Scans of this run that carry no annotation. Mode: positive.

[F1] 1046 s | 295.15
221.0582 100
277.0699 60
249.0704 10
259.1334 7
235.1042 5
267.2301 4
251.1583 4
276.2568 3
253.2226 2
263.1240 2
161.0733 2
217.2676 2
277.9454 2

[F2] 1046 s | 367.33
349.0685 100
184.1046 55
331.1137 18
350.1397 13
321.0692 12
307.1382 4
339.1781 4
305.1132 3
293.1503 3
319.0131 3
323.1336 3
321.8857 3
275.1629 3
221.0965 2
239.1808 2
247.1424 2
240.2819 2

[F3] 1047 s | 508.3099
473.0310 100
491.0750 36
490.2008 30
489.6619 9
472.1740 8
464.0885 6
395.1349 4
465.4095 4
446.0829 3
402.3502 2
400.2908 2
462.3407 2
455.2254 2
498.5331 2
476.5761 2
363.2406 2

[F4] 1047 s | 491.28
473.0978 100
455.2173 31
363.2664 11
445.0976 10
473.7151 10
431.1990 9
436.9325 8
447.3304 7
429.2609 6
456.1351 6
427.2364 5
418.1257 4
474.3635 4
463.1460 4
491.2779 4
405.3650 3
305.1128 3
267.1150 3
345.1506 3
446.1589 3
402.9763 3
273.1100 3
332.9167 2
399.1938 2
448.4437 2
379.3614 2
433.4612 2
205.0209 2
308.8600 2
303.3049 2
293.1702 2

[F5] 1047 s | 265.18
247.0145 100
219.0520 13
205.0815 11
237.0640 8
222.9536 7
229.1410 5
201.1047 5
221.0609 4
235.1100 3
191.1605 3
203.1792 2
247.7587 2
187.0009 2
248.2911 2

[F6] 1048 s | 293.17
275.1253 100
257.1801 21
247.1515 19
219.1789 13
233.0404 10
265.0671 9
274.2746 5
199.0944 5
229.2198 4
231.1335 4
276.0851 4
250.2391 4
243.0728 3
249.1543 3
215.0743 3
237.1784 3
261.0639 3
205.1323 3
177.1975 3
221.0325 3
248.1858 2
235.1876 2
201.0364 2
165.1133 2

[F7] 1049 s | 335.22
317.0832 100
299.2316 16
271.1686 15
289.2666 9
275.2393 7
318.2747 5
207.0967 5
277.1556 4
260.9482 4
220.9848 4
293.1338 3
263.0858 3
290.9948 3
273.1534 3
233.1529 3
189.0226 3
281.1046 2
303.1964 2
290.1140 2
181.1371 2
175.1444 2
219.1500 2
307.1730 2
211.2494 2
231.0947 2

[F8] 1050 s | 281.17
263.1411 100
245.1215 15
235.0909 14
221.0642 10
253.0880 9
264.2085 9
207.1520 6
262.2975 5
211.1276 5
239.1990 4
237.1180 4
249.1318 4
217.0816 3
225.2791 3
165.0378 3
223.1423 3
253.9308 2
152.9796 2
236.1526 2

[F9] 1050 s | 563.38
563.3731 100
545.1113 37
505.2676 5
546.2356 4
435.4199 4
527.0468 3
533.1302 2
517.1119 2
520.4780 2
394.0882 2
535.1321 2
519.0279 2
499.1882 1
447.3499 1
531.0845 1
475.0663 1
459.3787 1
365.4324 1
489.2736 1
508.9938 1
518.2165 1
362.8798 1
527.8276 1
418.3059 1
436.2343 1
481.2518 1
271.1779 1
369.9161 1
492.1651 1
500.1335 1
483.1382 1
438.8578 1
254.9829 1
389.4636 1
417.1142 1

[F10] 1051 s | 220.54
202.0008 100
203.1836 86
179.0887 48
193.1518 39
176.1339 35
175.0475 31
192.1410 28
174.1404 23
178.1312 23
161.0685 19
137.1084 14
160.0036 13
191.0710 11
177.2001 11
204.0723 9
149.1636 9
165.1481 8
164.1581 7
205.9437 7
136.1203 6
205.1478 6
200.1970 5
162.0893 5
153.1729 4
151.1253 4
147.0833 4
123.8565 4
118.9926 4
187.9240 4
148.1190 3
189.0969 3
132.0462 3
158.9561 3
144.9268 3
96.0886 3
118.0511 2

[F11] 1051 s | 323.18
305.0217 100
287.1477 15
276.9815 12
295.0499 9
244.9828 6
263.1260 5
278.9880 5
249.1346 5
269.1335 5
242.9903 5
280.9907 4
231.0262 4
291.0226 3
265.1926 3
267.0017 3
234.9770 3
221.2408 3
194.9851 3
306.1815 3
133.0900 2
121.1528 2
205.1069 2
211.1610 2
200.9620 2
122.8987 2
259.2230 2

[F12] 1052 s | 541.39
523.0505 100
504.9756 17
524.2968 13
349.1011 8
497.1972 7
232.8966 7
479.1115 6
291.0442 6
495.1526 5
367.1476 4
377.0420 4
413.0161 4
505.8454 4
174.9555 3
395.1867 3
532.4185 3
478.1721 3
500.2402 3
485.4682 3
523.6957 3
481.2895 3
488.3705 2
447.3155 2
389.2854 2

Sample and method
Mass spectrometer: 7T LTQ FT Ultra, Thermo Fisher Scientific
Method: reverse phase LC, positive ESI, FT-ICR
Run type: pooled QC
Study: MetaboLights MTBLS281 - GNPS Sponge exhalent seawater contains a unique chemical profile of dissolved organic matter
